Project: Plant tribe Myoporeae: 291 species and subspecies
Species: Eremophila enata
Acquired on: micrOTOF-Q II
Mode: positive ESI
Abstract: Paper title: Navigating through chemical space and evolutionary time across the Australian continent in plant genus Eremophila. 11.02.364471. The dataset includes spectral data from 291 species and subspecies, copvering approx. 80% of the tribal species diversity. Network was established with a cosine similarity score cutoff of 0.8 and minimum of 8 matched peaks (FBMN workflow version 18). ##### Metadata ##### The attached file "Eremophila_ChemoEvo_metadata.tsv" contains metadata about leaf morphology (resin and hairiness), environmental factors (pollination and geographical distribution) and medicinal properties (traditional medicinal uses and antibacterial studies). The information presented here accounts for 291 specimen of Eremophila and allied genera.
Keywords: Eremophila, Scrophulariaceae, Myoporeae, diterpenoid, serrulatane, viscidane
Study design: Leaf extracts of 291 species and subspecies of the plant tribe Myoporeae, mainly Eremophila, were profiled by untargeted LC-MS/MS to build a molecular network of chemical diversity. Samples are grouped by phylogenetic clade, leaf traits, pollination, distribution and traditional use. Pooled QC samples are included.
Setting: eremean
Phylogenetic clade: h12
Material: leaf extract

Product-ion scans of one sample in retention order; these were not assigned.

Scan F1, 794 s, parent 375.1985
+++ (20-100%): 67.0536, 83.0481, 95.0483, 201.1250, 315.1947
++ (5-20%): 69.0669, 113.0961, 119.0870, 133.0994, 135.0856, 145.1017, 161.1264, 173.1299, 175.1436, 177.1263, 187.1466, 191.1431, 193.1542, 202.1287, 233.1526, 241.1934, 269.1817, 287.1908, 297.1820, 316.1981, 333.1962, 345.0447, 360.0761

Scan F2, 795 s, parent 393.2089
+++ (20-100%): 95.0487, 119.0836, 133.0994, 175.1496, 191.1422, 201.1272, 219.1361, 255.1603, 297.1681, 376.2570
++ (5-20%): 67.0528, 83.0476, 95.0879, 107.0810, 121.1031, 141.0531, 173.1311, 176.1477, 192.1528, 202.1259, 209.1476, 220.1437, 237.1472, 247.1339, 298.1662, 301.2265, 315.2018, 377.2549

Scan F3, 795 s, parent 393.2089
+++ (20-100%): 95.0488, 119.0837, 133.0994, 173.1313, 175.1462, 191.1426, 201.1235, 202.1304, 219.1357, 220.1412, 297.1696, 315.1883, 376.2549
++ (5-20%): 83.0483, 95.0838, 113.0930, 123.0428, 123.1132, 135.1153, 145.1017, 177.1247, 192.1479, 203.1405, 209.1488, 237.1476, 251.1694, 299.1761, 377.2645

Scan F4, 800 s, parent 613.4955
+++ (20-100%): 289.2509, 307.2615
++ (5-20%): 133.0993, 271.2386, 277.2499, 290.2544, 308.2649
+ (0-5%): 203.1858, 307.3690

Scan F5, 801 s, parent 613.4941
+++ (20-100%): 289.2500, 290.2542, 307.2604
++ (5-20%): 133.1003, 271.2431, 277.2516, 308.2692
+ (0-5%): 189.1626, 277.3045, 278.2543

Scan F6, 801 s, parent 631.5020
+++ (20-100%): 289.2486, 307.2604, 308.2663
++ (5-20%): 277.2479, 290.2548
+ (0-5%): 81.0691, 133.0994, 213.1573, 243.2157, 271.2143, 271.2452, 277.3006, 291.2691, 309.2764, 473.3041

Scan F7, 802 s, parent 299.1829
+++ (20-100%): 131.0859, 133.1007, 161.1319, 165.0898
++ (5-20%): 79.0497, 81.0683, 91.0543, 93.0688, 95.0843, 105.0701, 107.0842, 119.0872, 123.1167, 134.1011, 135.1169, 143.0847, 145.0966, 147.1194, 155.0817, 159.1110, 171.1142, 173.1305, 183.1148, 197.1259, 199.1429, 201.1734, 213.1642, 255.2400

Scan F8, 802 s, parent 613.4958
+++ (20-100%): 289.2500, 290.2530, 307.2611
++ (5-20%): 133.0994, 271.2430, 277.2532, 308.2635, 308.3018
+ (0-5%): 135.1190, 272.2440, 291.2638, 309.2695

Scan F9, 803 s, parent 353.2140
+++ (20-100%): 79.0534, 81.0687, 91.0531, 93.0686, 95.0844, 97.0627, 105.0691, 107.0844, 109.1004, 117.0678, 119.0833, 121.0998, 123.1141, 125.0931, 131.0830, 133.1005, 135.0801, 135.1120, 137.1291, 145.0963, 147.1162, 153.0901, 159.1164, 161.1289, 163.0730, 173.1299, 195.1006, 299.1976

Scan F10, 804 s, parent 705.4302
+++ (20-100%): 353.2308, 354.2368
++ (5-20%): 335.2200, 355.2381
+ (0-5%): 199.0965, 301.1977, 317.2106, 319.2457, 333.2224, 336.2174, 337.2443, 669.4399

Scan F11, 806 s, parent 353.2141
+++ (20-100%): 79.0534, 81.0688, 91.0540, 93.0684, 95.0844, 97.0639, 105.0689, 107.0850, 109.0997, 117.0685, 119.0841, 121.0624, 121.1000, 123.1160, 131.0836, 133.0997, 135.0791, 135.1130, 137.1296, 145.1000, 147.1137, 153.0901, 159.1168, 163.0740, 173.1300, 195.1013, 299.1973, 317.2103

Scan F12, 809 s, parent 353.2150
+++ (20-100%): 79.0525, 81.0689, 91.0543, 93.0692, 95.0844, 105.0694, 107.0842, 109.1006, 117.0689, 119.0850, 121.1000, 123.0789, 123.1158, 125.0946, 131.0823, 133.1003, 135.0793, 135.1140, 137.1312, 145.1022, 147.1133, 149.1288, 153.0891, 159.1172, 163.0733, 173.1301, 195.0992, 299.2000

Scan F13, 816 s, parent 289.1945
+++ (20-100%): 105.0688, 119.0829, 131.0831, 133.0979, 159.1155, 160.1195, 173.1293
++ (5-20%): 69.0685, 81.0687, 91.0581, 93.0709, 95.0877, 107.0803, 109.0988, 115.0721, 121.0968, 135.1135, 143.0842, 145.1008, 147.1167, 161.1298, 185.1372, 197.1303, 213.1631, 215.1747, 219.1355, 225.1605, 243.1757

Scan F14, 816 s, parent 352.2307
+++ (20-100%): 289.2120
++ (5-20%): 81.0689, 93.0720, 95.0880, 105.0681, 107.0816, 109.1020, 119.0832, 121.1020, 133.0976, 135.0786, 147.1190, 195.1001, 215.1803, 243.1765, 244.1765, 271.2014, 290.2171
+ (0-5%): 117.0689, 145.1000, 153.0910, 159.1161, 163.0728, 173.1346, 271.2437, 273.2157, 299.1969, 301.2315

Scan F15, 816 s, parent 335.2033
+++ (20-100%): 133.0988, 159.1143, 215.1789, 243.1734, 289.2144, 290.2169
++ (5-20%): 81.0689, 91.0532, 95.0856, 105.0729, 107.0850, 109.0987, 115.0741, 119.0844, 121.0961, 131.0829, 135.1133, 147.1130, 161.1275, 173.1304, 175.1498, 185.1300, 216.1792, 219.1335, 244.1771, 299.1958
+ (0-5%): 145.0990, 149.1326

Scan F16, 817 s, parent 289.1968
+++ (20-100%): 133.0996, 159.1150
++ (5-20%): 67.0525, 81.0690, 91.0506, 93.0690, 95.0862, 105.0706, 107.0836, 109.0998, 115.0718, 117.0681, 119.0847, 131.0841, 134.1036, 135.1122, 143.0859, 145.0996, 147.1166, 157.0967, 160.1241, 161.1318, 173.1306, 185.1283, 215.1764, 219.1393, 225.1611, 243.1703

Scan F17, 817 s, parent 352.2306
+++ (20-100%): 243.1736, 289.2138, 290.2153
++ (5-20%): 95.0852, 109.1000, 121.0991, 133.1015, 159.1151, 215.1779, 244.1739, 271.2058, 299.1949
+ (0-5%): 81.0667, 91.0531, 93.0681, 107.0831, 115.0768, 119.0816, 131.0834, 135.0778, 149.1284, 171.1150, 185.1260, 187.1440, 195.1400, 199.1401, 301.2302, 317.2072

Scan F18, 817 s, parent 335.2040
+++ (20-100%): 159.1155, 215.1777, 243.1729, 289.2150
++ (5-20%): 81.0680, 95.0853, 105.0703, 107.0832, 115.0735, 133.1005, 147.1180, 160.1173, 173.1320, 216.1790, 244.1737, 271.2035, 290.2184, 299.1963
+ (0-5%): 109.1005, 119.0849, 177.1254, 183.1154, 185.1326, 187.1478, 195.1324, 219.1340, 253.1897, 291.2159

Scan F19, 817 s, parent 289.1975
+++ (20-100%): 133.0996, 159.1148
++ (5-20%): 69.0676, 81.0700, 85.0622, 93.0671, 95.0860, 105.0675, 107.0847, 109.1012, 115.0744, 119.0837, 145.0998, 160.1171, 161.1337, 173.1319, 185.1282, 215.1798, 243.1703
+ (0-5%): 91.0570, 121.0954, 143.0865, 144.1061, 147.1119, 171.1279, 201.1638, 213.1607, 219.1339

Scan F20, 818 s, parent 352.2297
+++ (20-100%): 243.1720, 289.2148, 290.2174
++ (5-20%): 135.0774, 159.1133, 215.1788, 244.1725, 271.2021, 299.1985
+ (0-5%): 79.0517, 93.0680, 95.0836, 107.0824, 109.1022, 119.0818, 123.0778, 131.0817, 133.1050, 145.0965, 149.1320, 157.1076, 161.1349, 291.2297, 300.2014, 301.2047, 317.2226

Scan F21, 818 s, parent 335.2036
+++ (20-100%): 159.1164, 215.1767, 243.1726, 289.2141, 290.2162
++ (5-20%): 95.0857, 109.0992, 115.0745, 119.0830, 133.0990, 147.1171, 160.1164, 173.1315, 185.1304, 216.1821, 244.1771, 271.2042
+ (0-5%): 81.0685, 93.0686, 105.0678, 107.0851, 121.0993, 149.1266, 175.1453, 187.1439, 195.1398, 291.2260, 299.1959

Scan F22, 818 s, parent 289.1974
+++ (20-100%): 159.1154
++ (5-20%): 69.0681, 81.0707, 93.0669, 105.0690, 107.0823, 115.0746, 119.0870, 131.0857, 133.0996, 145.1013, 147.1161, 160.1178, 161.1304, 173.1316, 185.1318, 215.1802, 219.1367, 243.1721
+ (0-5%): 67.0525, 95.0862, 109.0997, 132.0855, 143.0896, 155.0791, 157.1023, 162.1397, 171.1139

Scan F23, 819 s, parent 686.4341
+++ (20-100%): 289.2148, 335.2204, 352.2493, 353.2429
++ (5-20%): 290.2161, 317.2142, 318.2189, 336.2261, 337.2321, 354.2686
+ (0-5%): 273.2213, 274.2206, 291.2131, 299.1932, 315.1827, 319.2227, 319.2922, 333.1946, 335.3842, 336.3174, 351.2086, 354.2396, 355.2386, 671.4308

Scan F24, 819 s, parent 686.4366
+++ (20-100%): 289.2177, 317.2123, 335.2195, 336.2228, 352.2463, 353.2487
++ (5-20%): 290.2161, 319.2295, 333.2003, 337.2339
+ (0-5%): 243.2281, 291.2294, 299.3678, 301.2070, 301.2724, 302.2538, 318.1901, 331.1937, 334.2137, 351.2150, 354.2593, 355.2408

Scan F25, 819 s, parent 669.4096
+++ (20-100%): 289.2144, 290.2134, 317.2099, 335.2172, 337.2324
++ (5-20%): 299.1916, 301.2182, 318.2156, 319.2267, 333.2097, 336.2240
+ (0-5%): 105.0664, 175.1425, 245.2266, 273.2240, 285.2162, 299.2385, 338.2408, 339.2509, 382.9059, 635.4225, 651.3111, 653.4359, 654.4547

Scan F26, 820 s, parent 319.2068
+++ (20-100%): 133.1014, 159.1162
++ (5-20%): 69.0688, 81.0675, 93.0696, 95.0859, 101.0605, 105.0722, 107.0866, 119.0847, 121.1005, 123.1198, 134.1056, 135.1163, 143.0818, 145.1020, 147.1183, 161.1267, 163.1500, 173.1351, 175.1398, 183.1235, 187.1366, 215.1409, 223.1308, 243.1676, 273.2190, 301.2133

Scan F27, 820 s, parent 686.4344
+++ (20-100%): 289.2094, 335.2166, 352.2443
++ (5-20%): 290.2140, 301.2146, 317.2107, 317.2777, 318.2117, 319.2240, 333.2088, 336.2290, 337.2271, 353.2477
+ (0-5%): 199.1415, 257.1744, 275.1528, 299.2006, 315.1868, 334.2074, 335.3875, 350.2307, 351.2437, 354.2462, 355.2224, 459.6601, 561.6557, 614.4307, 635.5283

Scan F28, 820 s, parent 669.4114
+++ (20-100%): 289.2134, 317.2097, 335.2211, 337.2352
++ (5-20%): 249.1551, 271.2048, 275.2121, 290.2214, 299.1968, 301.2206, 315.1896, 318.2031, 319.2153, 334.2009, 336.2251, 338.2413, 354.3405, 635.4222, 651.4165

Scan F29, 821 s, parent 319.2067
+++ (20-100%): 95.0844, 105.0674, 107.0850, 133.1002, 159.1156
++ (5-20%): 79.0512, 81.0696, 91.0502, 93.0696, 101.0569, 109.0996, 119.0824, 121.0993, 131.0866, 134.1013, 135.0778, 135.1142, 145.1029, 147.1117, 149.0966, 149.1360, 160.1145, 173.1313, 215.1734, 255.2078, 263.1654, 273.2168, 301.2188

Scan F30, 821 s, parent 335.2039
+++ (20-100%): 133.1005, 159.1159, 215.1769, 243.1725, 289.2148, 290.2167
++ (5-20%): 81.0682, 95.0856, 105.0690, 107.0837, 115.0737, 134.1102, 145.1009, 147.1169, 160.1177, 161.1300, 173.1296, 175.1480, 177.1256, 216.1791, 244.1761, 271.2049
+ (0-5%): 91.0512, 121.0975, 135.1160, 185.1300, 219.1411, 299.2088

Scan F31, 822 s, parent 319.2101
+++ (20-100%): 81.0683, 95.0825, 105.0665, 133.0993, 145.0994, 159.1107, 273.2211
++ (5-20%): 67.0566, 91.0514, 93.0714, 107.0848, 109.1007, 119.0832, 121.0990, 123.1158, 131.0854, 147.1146, 149.1296, 157.0973, 160.1191, 171.1163, 175.1440, 177.1205, 199.1452, 243.1673, 255.2059, 283.2061, 301.2190

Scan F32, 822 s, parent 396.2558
+++ (20-100%): 273.2178, 301.2165, 319.2230, 320.2306
++ (5-20%): 81.0698, 95.0850, 107.0832, 109.1027, 123.1146, 133.1011, 135.1138, 147.1181, 148.1208, 149.1294, 159.1177, 173.1279, 175.1424, 177.1234, 179.1048, 187.1482, 193.1237, 199.1456, 245.1500, 255.2048, 256.2132, 283.2008, 302.2218, 319.3210

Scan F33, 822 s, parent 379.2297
+++ (20-100%): 69.0678, 81.0684, 93.0680, 95.0851, 105.0659, 107.0856, 109.1006, 119.0852, 121.0979, 123.1159, 131.0851, 133.1003, 135.1149, 147.1148, 149.1303, 159.1174, 161.1306, 163.1458, 173.1285, 199.1451, 245.1518, 255.2071, 273.2202, 283.2002, 301.2138, 319.2256, 320.2231
++ (5-20%): 145.0990

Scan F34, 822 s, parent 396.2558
+++ (20-100%): 273.2189, 301.2123, 319.2255, 320.2289
++ (5-20%): 81.0681, 93.0728, 95.0837, 107.0848, 109.1007, 111.0829, 121.0994, 123.1155, 133.1011, 135.1139, 137.1304, 145.0996, 147.1159, 149.1306, 159.1148, 161.1294, 173.1315, 175.1455, 177.1281, 199.1456, 255.2130, 265.1993, 283.2026, 302.2152

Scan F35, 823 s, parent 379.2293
+++ (20-100%): 81.0685, 93.0683, 95.0841, 105.0679, 107.0854, 109.1001, 119.0838, 121.1020, 123.1158, 133.0991, 135.1160, 145.0997, 147.1142, 149.1322, 159.1163, 161.1335, 163.1454, 173.1328, 185.1298, 199.1457, 255.2065, 273.2216, 283.2018, 301.2146, 302.2184, 319.2264, 320.2282
++ (5-20%): 191.1408

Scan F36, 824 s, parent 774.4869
+++ (20-100%): 319.2234, 379.2453, 380.2468, 396.2728
++ (5-20%): 320.2263, 397.2711
+ (0-5%): 381.2560, 398.2494, 398.3047

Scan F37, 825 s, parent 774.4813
+++ (20-100%): 379.2466, 380.2466, 396.2721
++ (5-20%): 319.2270, 397.2764
+ (0-5%): 320.2441, 381.2514

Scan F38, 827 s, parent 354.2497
+++ (20-100%): 133.0983, 273.2144, 301.2143, 302.2184
++ (5-20%): 81.0670, 109.0992, 145.1006, 161.1331, 195.1331, 199.1422, 207.1381, 255.2039, 265.1967, 283.2038, 319.2245
+ (0-5%): 107.0838, 131.0856, 134.1062, 159.1235, 161.0917, 167.1065, 175.1504, 227.1786, 243.1813, 245.1798, 255.2417, 257.2162, 274.2086

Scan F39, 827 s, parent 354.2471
+++ (20-100%): 133.1007, 273.2223, 283.2063, 301.2153, 302.2152
++ (5-20%): 95.0833, 105.0688, 107.0822, 119.0831, 135.1115, 145.0979, 159.1159, 161.1327, 177.1230, 185.1328, 195.1372, 199.1446, 225.1637, 255.2098, 274.2221, 303.2220
+ (0-5%): 81.0672, 131.0840, 160.1266, 203.1506, 209.1407, 265.1992, 319.2271

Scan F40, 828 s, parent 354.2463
+++ (20-100%): 273.2174, 283.2038, 301.2143, 302.2183
++ (5-20%): 81.0691, 107.0838, 121.0984, 133.0993, 145.1001, 147.1160, 159.1144, 161.1311, 163.1105, 177.1253, 185.1300, 195.1381, 199.1452, 255.2099, 274.2191, 319.2222
+ (0-5%): 95.0840, 105.0692, 131.0893, 149.0950, 203.1479, 227.1784, 243.1631, 303.2212

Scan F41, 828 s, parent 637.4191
+++ (20-100%): 301.2146
++ (5-20%): 133.1006, 161.1314, 283.2070, 302.2189, 319.2265
+ (0-5%): 159.1495, 227.1789, 291.2228, 303.2401, 320.2305, 531.9231

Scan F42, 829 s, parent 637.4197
+++ (20-100%): 301.2131
++ (5-20%): 133.0988, 283.2048, 302.2191, 319.2250
+ (0-5%): 161.1355, 255.2046, 303.2192, 320.2253, 321.2397

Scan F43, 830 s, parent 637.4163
+++ (20-100%): 301.2148, 302.2179, 319.2254
++ (5-20%): 133.0994, 283.2007, 320.2229
+ (0-5%): 131.0989, 161.1272, 225.1682, 255.2343, 301.3258, 303.2198

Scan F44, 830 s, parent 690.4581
+++ (20-100%): 301.2112, 319.2268, 320.2299, 354.2741
++ (5-20%): 133.1026, 299.1953, 321.2301, 335.2265, 337.2300, 338.2581, 355.2578
+ (0-5%): 356.1943, 357.1911, 361.0977

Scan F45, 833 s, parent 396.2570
+++ (20-100%): 273.2216, 301.2127, 319.2250, 320.2314
++ (5-20%): 81.0686, 95.0842, 105.0701, 107.0858, 109.1030, 119.0837, 121.1023, 123.1164, 133.0984, 135.1150, 147.1148, 149.0906, 149.1295, 161.1363, 163.1432, 165.1265, 175.1470, 177.1269, 199.1481, 255.2101, 256.2133, 283.2043, 302.2159
+ (0-5%): 284.2056

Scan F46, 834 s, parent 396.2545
+++ (20-100%): 301.2133, 319.2248
++ (5-20%): 95.0836, 107.0850, 109.1000, 121.1003, 123.1160, 133.1006, 135.1157, 145.0987, 147.1186, 149.1292, 161.1349, 175.1452, 199.1455, 255.2093, 273.2187, 283.2029, 302.2175, 320.2280
+ (0-5%): 69.0704, 119.0878, 159.1175, 165.1237, 173.1300, 191.1405, 245.1526, 256.2142

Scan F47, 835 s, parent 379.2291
+++ (20-100%): 81.0686, 93.0675, 95.0837, 107.0836, 109.1011, 119.0829, 121.0988, 123.1157, 133.0989, 147.1151, 161.1297, 199.1469, 255.2091, 273.2191, 301.2134, 302.2164, 319.2259, 320.2279
++ (5-20%): 69.0684, 135.1166, 137.1307, 149.1325, 159.1157, 165.1268, 173.1323, 175.1459, 191.1420, 283.2055

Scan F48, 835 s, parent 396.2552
+++ (20-100%): 273.2192, 301.2133, 319.2252, 320.2289
++ (5-20%): 81.0694, 95.0841, 107.0846, 109.0997, 121.1002, 123.1152, 133.1007, 135.1163, 147.1141, 149.1302, 161.1306, 165.1234, 173.1287, 175.1499, 199.1477, 255.2092, 265.1920, 274.2244, 283.2042, 302.2193
+ (0-5%): 105.0683, 159.1167, 163.1476, 191.1447

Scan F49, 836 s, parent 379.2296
+++ (20-100%): 81.0687, 93.0677, 95.0853, 107.0841, 109.0997, 121.1010, 123.1158, 133.1002, 135.1147, 147.1151, 149.1312, 159.1163, 173.1316, 255.2103, 273.2190, 283.2026, 301.2144, 302.2159, 319.2249
++ (5-20%): 83.0841, 119.0844, 145.1007, 161.1296, 163.1451, 165.1244, 175.1460, 199.1474, 320.2296

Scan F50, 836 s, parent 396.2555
+++ (20-100%): 273.2192, 301.2150, 319.2261, 320.2274
++ (5-20%): 93.0688, 95.0852, 107.0835, 109.1004, 121.1010, 123.1145, 135.1180, 147.1137, 149.1307, 165.1247, 255.2092, 283.2064, 302.2198
+ (0-5%): 81.0697, 133.1012, 145.0998, 161.1325, 173.1331, 175.1483, 187.1431, 191.1419, 213.1594, 219.1372, 274.2235

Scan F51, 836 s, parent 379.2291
+++ (20-100%): 81.0689, 93.0690, 95.0840, 107.0845, 109.1002, 119.0839, 121.0994, 123.1147, 133.1004, 135.1156, 147.1146, 149.1309, 161.1313, 165.1260, 255.2083, 273.2199, 283.2068, 301.2133, 302.2141, 319.2239
++ (5-20%): 131.0848, 145.1001, 159.1138, 163.1451, 173.1322, 191.1398, 199.1479, 320.2279
